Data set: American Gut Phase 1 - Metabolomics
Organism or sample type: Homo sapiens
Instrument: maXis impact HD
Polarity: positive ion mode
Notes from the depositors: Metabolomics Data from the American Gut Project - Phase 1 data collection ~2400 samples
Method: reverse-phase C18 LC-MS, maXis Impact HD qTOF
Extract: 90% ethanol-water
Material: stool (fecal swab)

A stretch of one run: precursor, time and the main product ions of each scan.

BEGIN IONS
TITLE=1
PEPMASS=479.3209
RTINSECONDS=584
80.9765 88
85.1030 103
98.9835 650
124.9379 103
133.0836 73
137.1316 85
159.0802 53
159.1368 43
267.1165 125
280.0526 68
283.2613 75
329.1436 65
407.8150 53
435.3614 75
436.3587 43
477.0180 70
477.2795 65
479.3272 999
END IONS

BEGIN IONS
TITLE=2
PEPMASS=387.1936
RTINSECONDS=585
82.9440 383
341.1985 999
342.1762 234
368.3972 364
369.2779 159
371.2146 187
385.2045 168
385.2679 906
END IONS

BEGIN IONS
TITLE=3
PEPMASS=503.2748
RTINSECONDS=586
288.9856 46
311.1367 27
317.2516 42
364.9689 28
396.0873 24
400.2311 22
416.2307 45
439.0504 22
441.1674 24
442.9944 36
456.9639 22
457.2797 50
458.2602 47
463.3622 31
484.3708 25
500.3916 33
501.3344 107
501.3807 43
503.2812 999
END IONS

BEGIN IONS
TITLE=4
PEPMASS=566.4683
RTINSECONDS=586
209.1425 76
213.9265 109
257.2204 84
281.2923 102
282.2802 810
283.2607 214
283.2839 294
284.9232 65
297.3550 98
299.3044 182
301.3026 84
309.3286 316
310.3099 999
311.2995 131
311.3262 91
312.2975 94
327.3344 76
327.3607 98
479.2867 91
479.3299 76
482.3413 58
486.8683 145
493.2372 98
530.3022 73
547.5519 124
563.3768 76
563.4127 76
564.5863 131
END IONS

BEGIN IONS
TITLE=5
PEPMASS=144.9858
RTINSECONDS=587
121.9659 999
122.9631 43
123.9667 27
131.9611 131
132.9655 39
144.9824 240
END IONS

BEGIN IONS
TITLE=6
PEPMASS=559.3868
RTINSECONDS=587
87.0414 42
89.0542 61
124.0906 337
133.0858 61
136.0850 50
180.1102 88
201.1365 84
203.1240 48
283.9802 50
311.2994 42
312.1853 44
330.8441 38
368.9598 38
369.2221 40
371.1995 38
457.2924 69
469.3065 101
473.2686 46
515.3172 114
516.3592 57
556.3809 120
556.4734 48
556.5273 36
557.3870 126
557.4698 40
559.3795 999
END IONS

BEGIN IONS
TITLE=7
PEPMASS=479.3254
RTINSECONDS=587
98.9844 731
130.0246 56
283.2597 67
311.1228 62
329.1512 107
339.2648 51
432.9338 46
435.3598 195
436.3606 59
465.3653 59
477.4266 83
479.3218 999
END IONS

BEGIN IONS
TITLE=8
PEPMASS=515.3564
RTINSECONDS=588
84.0447 122
98.0735 79
98.9821 57
105.0745 51
106.9674 43
177.1101 55
283.1703 73
327.2012 61
331.1674 45
351.2769 51
374.9525 71
435.3651 100
512.3777 57
512.5006 35
512.5294 35
513.5099 37
515.3527 999
END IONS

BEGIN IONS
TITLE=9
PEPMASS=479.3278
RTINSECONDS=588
80.9712 75
87.0435 91
98.9632 88
98.9839 930
103.0765 104
116.9863 79
124.9361 104
223.9921 82
251.0457 63
267.1741 126
311.1337 107
312.1360 91
342.9599 60
412.2397 60
435.3647 126
477.2251 82
479.3209 999
END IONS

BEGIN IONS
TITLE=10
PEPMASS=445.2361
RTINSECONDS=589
149.0265 78
173.0076 85
183.0586 85
239.1477 68
268.1252 81
309.0624 54
367.1798 85
372.9714 78
399.2285 58
400.2429 61
443.2894 383
443.3357 684
445.2394 999
END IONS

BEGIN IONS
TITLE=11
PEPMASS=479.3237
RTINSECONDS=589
85.0997 54
97.9674 61
98.9834 689
99.9899 58
116.9605 61
116.9945 121
124.9388 47
142.9480 45
145.0240 40
145.0827 52
182.1569 61
219.2100 39
267.1830 93
268.1707 40
283.1838 35
283.2643 49
287.1076 37
310.0499 40
421.2035 42
435.3625 70
436.3737 133
437.3665 33
442.2742 45
460.0390 40
476.2424 47
476.3687 45
477.4317 37
479.3234 999
END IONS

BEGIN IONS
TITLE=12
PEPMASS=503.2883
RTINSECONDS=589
249.1629 57
358.8336 71
399.2130 55
411.2729 44
427.2322 44
457.2697 147
462.1288 37
483.3143 82
498.0179 57
500.3788 48
500.4606 55
500.9349 39
501.3015 57
501.3387 96
501.3780 73
501.5192 37
503.2818 999
END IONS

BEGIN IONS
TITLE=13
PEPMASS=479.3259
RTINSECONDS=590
98.9852 283
99.9914 26
116.9943 82
157.1260 37
184.1414 32
219.1452 22
267.0317 25
267.0817 26
267.1729 36
311.1310 22
311.2942 20
354.0848 32
399.2071 27
431.3554 37
432.3467 20
435.3592 109
436.3664 35
476.4291 53
479.3224 999
END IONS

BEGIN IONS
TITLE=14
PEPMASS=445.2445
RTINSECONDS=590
81.0458 61
110.0280 39
162.0899 37
287.0949 49
340.2402 39
341.1955 55
383.1243 53
399.2310 75
443.1332 59
443.3392 278
445.2432 999
END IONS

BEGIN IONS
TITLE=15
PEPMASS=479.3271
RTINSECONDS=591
87.0426 41
98.9839 364
99.0736 34
116.9849 26
140.0703 41
142.9455 29
150.0258 26
193.1252 22
227.2011 22
252.0426 28
268.1698 33
269.1688 37
285.9380 30
311.1461 37
312.1490 39
320.2702 26
338.1958 26
395.4706 67
399.2415 28
421.1559 26
435.3673 106
436.3598 50
476.2865 23
477.2788 25
477.3515 30
479.3218 999
END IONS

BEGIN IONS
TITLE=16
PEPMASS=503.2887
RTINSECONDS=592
151.8304 79
345.1357 59
437.1880 123
457.2416 68
457.2812 197
458.2785 91
466.0063 50
500.3596 47
500.4754 59
501.3693 188
503.2841 999
END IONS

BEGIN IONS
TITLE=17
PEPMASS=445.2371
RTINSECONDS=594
167.1355 57
244.0769 49
275.8853 55
296.1981 59
310.2136 34
327.1254 55
341.1711 34
399.2390 55
442.3467 49
443.3120 262
443.4363 38
445.2381 999
END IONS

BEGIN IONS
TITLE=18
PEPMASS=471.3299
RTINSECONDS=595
109.0648 85
189.1176 77
253.1939 80
317.3171 42
321.2002 52
427.2604 42
469.3973 82
471.3340 999
END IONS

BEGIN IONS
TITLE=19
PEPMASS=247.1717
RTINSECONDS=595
124.0863 999
125.0830 102
148.0813 96
164.0803 84
165.1157 120
END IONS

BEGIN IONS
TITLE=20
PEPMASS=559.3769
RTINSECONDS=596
87.0350 94
108.0827 52
124.0874 73
133.0894 47
145.0899 66
203.0202 68
203.1286 80
222.9023 54
263.9428 78
282.2675 54
282.3134 64
283.2687 64
291.2148 90
458.2833 49
460.6728 52
481.0057 64
511.3398 64
515.3207 148
516.3210 57
536.8665 59
539.3434 52
546.5405 64
554.8021 47
556.4099 99
556.5383 106
557.3873 47
557.4213 47
559.3847 999
END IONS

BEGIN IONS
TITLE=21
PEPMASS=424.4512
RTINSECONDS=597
85.0989 31
89.0600 36
90.9768 71
137.0653 45
149.1288 44
176.0276 52
189.0529 42
190.0093 36
196.1288 30
200.2078 31
211.1472 27
239.1404 22
240.2323 26
284.2990 26
362.9046 33
363.2055 23
369.1852 38
377.3840 44
420.2382 25
422.2378 23
424.4539 999
END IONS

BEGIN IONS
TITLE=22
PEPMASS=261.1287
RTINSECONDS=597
124.0894 69
175.0629 57
215.5204 51
261.1293 999
END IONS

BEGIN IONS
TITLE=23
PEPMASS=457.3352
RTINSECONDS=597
87.0526 470
105.0369 549
119.0823 627
264.9591 411
289.1552 353
303.1021 431
346.2114 333
411.2658 313
415.2241 313
434.9312 490
455.3433 999
END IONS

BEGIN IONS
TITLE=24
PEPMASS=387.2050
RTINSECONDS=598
117.0926 47
267.7934 51
283.1603 40
304.9821 34
341.1674 44
343.8817 47
355.9870 32
357.3918 47
372.2002 34
385.2593 168
385.3097 73
387.1994 999
END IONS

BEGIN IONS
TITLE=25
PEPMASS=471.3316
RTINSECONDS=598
87.0436 37
90.9757 42
147.1137 50
179.0747 44
192.9432 50
259.8029 37
263.0304 39
289.1132 51
399.3374 46
408.2324 40
409.2210 29
423.3224 35
425.3315 61
460.9404 83
469.3140 88
469.3497 68
469.3918 33
471.3304 999
END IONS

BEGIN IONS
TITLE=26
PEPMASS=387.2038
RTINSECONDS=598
133.0836 139
151.1461 117
206.0466 166
323.9617 128
324.3271 166
337.8751 166
339.2139 128
341.1826 89
341.2092 111
369.3958 133
385.2607 999
385.2882 644
END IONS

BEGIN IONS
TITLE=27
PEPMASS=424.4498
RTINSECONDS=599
80.9464 62
90.9767 87
200.2030 109
201.2061 56
283.2916 134
284.2029 69
284.2940 106
311.2773 66
316.1535 53
407.3001 66
422.2363 62
424.4469 999
END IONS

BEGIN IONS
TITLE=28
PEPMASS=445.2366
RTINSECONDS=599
183.0628 48
205.1857 48
376.1253 61
399.2352 97
443.2986 129
443.3333 163
445.2433 999
END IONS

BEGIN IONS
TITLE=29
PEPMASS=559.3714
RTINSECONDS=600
87.0425 85
89.0602 85
123.0853 71
124.0743 63
124.0938 68
125.9713 41
133.0897 49
203.1114 80
283.2614 41
311.3029 49
319.1314 68
322.2371 41
337.3033 54
371.2285 58
388.2238 44
399.2259 61
400.2329 66
458.2813 102
515.2053 54
538.5092 63
550.6712 44
556.3764 46
557.3198 66
557.3941 83
557.4270 100
557.5895 51
557.6888 49
559.3775 999
END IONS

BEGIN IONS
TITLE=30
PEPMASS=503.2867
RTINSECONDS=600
91.0231 30
151.0992 32
195.1261 37
243.1293 35
281.1327 30
332.0831 29
335.0677 35
337.1443 27
340.1509 26
354.2315 23
399.2425 37
411.1974 26
437.1662 27
441.6512 45
456.9398 24
457.2072 39
457.2734 76
460.9786 39
471.3469 42
485.3124 27
485.4593 36
487.2766 24
499.2305 23
501.3493 58
501.3749 59
501.4253 45
503.2815 999
END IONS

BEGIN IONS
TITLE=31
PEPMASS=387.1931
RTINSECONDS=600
198.0838 67
219.1064 71
223.0495 48
283.1577 61
322.1301 31
341.1982 50
384.9569 33
385.1915 54
385.2663 206
385.3459 54
387.1977 999
END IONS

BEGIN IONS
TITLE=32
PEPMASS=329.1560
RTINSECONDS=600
85.0993 70
106.0844 56
123.1141 103
217.8916 94
263.8892 105
281.6888 53
329.1574 999
END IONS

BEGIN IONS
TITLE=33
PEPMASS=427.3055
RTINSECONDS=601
87.0448 43
90.9717 40
107.0840 43
143.9533 30
147.1022 30
148.9330 28
167.0701 53
177.1307 45
190.9624 40
191.9003 63
253.2216 36
258.1327 36
258.9564 38
266.9917 28
309.1545 35
314.2845 50
322.2838 41
382.9767 31
408.3171 28
422.6725 33
425.1906 38
425.3783 56
427.3055 999
END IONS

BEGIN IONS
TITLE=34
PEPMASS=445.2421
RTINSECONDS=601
107.9674 53
115.9579 62
172.9767 72
223.0603 60
231.1370 62
294.8451 72
341.1982 111
357.1598 65
368.9662 39
399.2336 338
430.0926 62
443.2586 102
443.2989 109
443.5158 51
445.2408 999
END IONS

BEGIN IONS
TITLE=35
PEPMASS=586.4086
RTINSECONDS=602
134.0148 74
181.1604 59
206.1424 96
235.1342 80
236.1380 152
247.0479 68
248.8611 68
265.2696 77
302.7628 111
327.3432 84
357.1550 102
383.1118 59
476.0094 114
476.9667 62
543.0393 53
543.3422 68
558.0229 77
563.3514 56
564.9972 59
566.3860 62
582.8639 65
583.3576 62
583.4781 74
584.1406 71
584.2850 59
584.5366 68
584.6084 111
586.4068 999
END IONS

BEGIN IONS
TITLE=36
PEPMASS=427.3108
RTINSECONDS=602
90.9759 733
153.0883 577
165.0949 666
203.1075 822
210.1737 666
233.1768 533
375.8203 533
379.8358 466
381.2613 489
383.2428 466
424.9820 999
425.2160 644
425.4024 711
END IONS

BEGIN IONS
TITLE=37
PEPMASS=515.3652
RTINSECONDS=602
98.9860 999
133.0834 309
184.8893 382
256.2661 309
322.3076 250
364.3176 353
455.2585 294
457.3361 309
475.8126 426
476.9875 294
479.3192 279
493.8232 338
495.8400 250
512.4276 558
512.4688 235
513.3326 353
513.3745 250
513.4194 441
513.4759 235
END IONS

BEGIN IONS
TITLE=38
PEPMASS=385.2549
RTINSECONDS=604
123.0803 118
283.1016 77
283.1586 81
295.1862 85
303.3045 150
314.3481 85
338.3562 69
339.3399 122
341.1953 199
383.1735 93
383.2751 447
383.4521 85
385.2576 999
END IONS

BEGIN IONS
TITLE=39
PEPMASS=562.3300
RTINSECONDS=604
96.9832 87
115.0750 132
123.0431 73
130.0612 63
157.0113 66
209.1310 94
227.2002 63
238.1134 61
281.2923 101
293.1749 73
310.3148 134
327.3326 52
330.8373 56
333.3436 52
411.2696 103
479.3340 85
500.9558 75
515.3312 179
516.3091 80
531.3181 52
559.2508 115
559.3843 999
559.5195 430
559.8647 87
560.3799 489
560.5157 113
560.5585 54
562.3246 245
END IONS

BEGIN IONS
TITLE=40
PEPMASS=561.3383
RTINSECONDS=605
84.0474 77
124.0893 60
127.0774 56
131.0649 44
141.1612 38
179.0689 73
189.1157 58
203.1508 44
225.8775 48
272.7093 90
282.2920 79
299.3065 62
310.3195 173
335.2614 58
402.2280 44
435.3729 48
445.2589 44
483.3305 50
515.3177 96
516.3201 64
517.3391 73
537.7154 40
557.4044 42
558.4159 100
558.9199 40
559.2077 44
559.3830 999
559.5223 416
END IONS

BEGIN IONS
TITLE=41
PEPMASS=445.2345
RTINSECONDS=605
125.0222 261
125.1352 391
151.0738 579
182.0903 405
285.9104 637
295.1845 275
308.1798 261
313.9380 319
341.1918 290
385.2617 275
399.2385 941
442.4002 261
443.3148 999
443.4045 261
443.7226 261
END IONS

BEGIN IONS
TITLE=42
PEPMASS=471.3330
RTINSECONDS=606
85.1009 27
87.0466 75
90.9780 38
98.1049 38
141.1591 44
171.1355 38
188.0415 44
212.2411 35
227.1269 49
232.0949 31
300.9971 39
411.9298 33
419.2376 25
450.9919 25
461.1798 71
466.3839 31
467.6704 31
468.2652 47
468.3706 25
468.4547 50
469.2008 30
469.3146 83
469.4120 31
471.3291 999
END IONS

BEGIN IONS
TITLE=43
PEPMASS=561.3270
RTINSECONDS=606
124.0870 71
282.2687 123
284.8135 25
287.1577 25
310.3161 30
311.3087 28
353.2121 51
367.0761 41
448.9603 33
457.2686 62
479.3191 27
481.8687 30
515.3215 145
538.3259 38
544.5518 41
545.4005 30
558.3788 52
558.5154 76
559.1277 32
559.3831 933
559.5180 258
561.3215 999
END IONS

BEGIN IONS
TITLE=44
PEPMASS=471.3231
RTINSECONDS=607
95.0862 624
185.1923 449
273.2381 424
311.0220 999
382.2861 699
432.9730 649
447.0056 599
468.2748 524
468.4113 500
468.4751 574
468.5030 500
468.9877 524
469.1877 549
END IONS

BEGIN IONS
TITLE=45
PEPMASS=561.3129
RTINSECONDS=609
113.0630 44
124.0856 150
162.1277 35
173.1534 35
184.2109 69
253.1424 44
279.2274 51
282.2745 65
299.3082 37
303.0285 42
330.8381 34
385.7222 67
411.2706 56
457.2874 102
464.2896 41
479.3162 37
480.9973 62
495.6531 58
513.3846 55
515.3246 288
518.9799 41
546.4833 49
547.3372 42
558.3689 34
558.5827 53
559.2876 41
559.3820 999
559.5172 254
END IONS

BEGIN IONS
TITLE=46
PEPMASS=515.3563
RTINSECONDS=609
98.9843 48
132.9897 49
133.1031 29
158.9584 37
198.0151 37
218.0848 25
235.1053 25
268.7718 23
352.3074 29
399.2370 45
456.3493 28
469.1823 27
469.3038 25
473.2744 64
474.2836 29
488.3623 27
507.8160 31
512.3697 41
512.4847 25
513.2170 35
513.5203 23
515.3547 999
END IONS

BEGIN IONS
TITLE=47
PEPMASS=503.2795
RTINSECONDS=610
90.9775 56
97.1018 48
119.0866 68
147.0399 66
172.0600 46
177.0723 37
178.0216 33
225.7555 50
247.1505 35
247.2142 54
255.1529 56
431.5129 37
433.0155 104
435.7834 79
443.3201 58
457.2721 124
457.3137 37
458.2703 50
501.1816 37
501.2606 44
501.3394 62
501.3759 122
503.2843 999
END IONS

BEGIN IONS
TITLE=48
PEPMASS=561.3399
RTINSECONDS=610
87.0406 26
124.0882 43
125.0831 43
139.0749 37
169.1051 32
226.1238 31
228.8702 31
281.2913 28
282.2759 74
305.2451 37
310.3114 54
311.1405 45
311.3179 32
385.1427 34
401.2378 29
428.3142 43
456.9941 37
457.2812 31
469.2793 32
497.4717 31
507.3348 28
516.3264 40
558.3868 32
558.9922 68
559.2271 43
559.3825 999
559.4701 32
559.5126 233
END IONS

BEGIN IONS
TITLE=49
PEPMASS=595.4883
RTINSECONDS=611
87.0451 121
127.1481 66
155.0187 62
265.0766 57
290.9309 59
290.9821 75
297.0690 64
310.3109 135
310.3458 80
311.2993 75
312.1560 46
342.9468 57
420.7869 59
430.0072 55
481.4045 55
493.3476 46
513.3071 116
535.2532 68
541.4905 84
564.2947 73
566.3044 68
575.6002 46
580.4814 64
591.9131 62
592.4199 55
593.3770 119
593.4694 66
595.4919 999
END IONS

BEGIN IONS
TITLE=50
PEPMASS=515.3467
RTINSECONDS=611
176.0643 571
227.1027 523
273.9977 594
282.2846 975
284.1880 571
295.0025 452
299.8799 618
318.7849 380
319.1975 832
351.0028 784
355.1443 618
393.2303 500
411.2782 476
412.2780 642
415.8021 690
447.2682 523
458.2544 428
469.3256 999
470.3197 571
471.3349 404
512.3759 618
512.5049 547
513.4128 500
513.5275 404
END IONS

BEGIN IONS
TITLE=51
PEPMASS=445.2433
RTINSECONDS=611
80.9494 39
82.9464 35
115.9597 71
213.0087 39
311.1225 52
326.2775 30
341.2040 80
352.8795 54
399.2351 54
400.2329 48
443.3036 176
443.3353 111
445.2430 999
END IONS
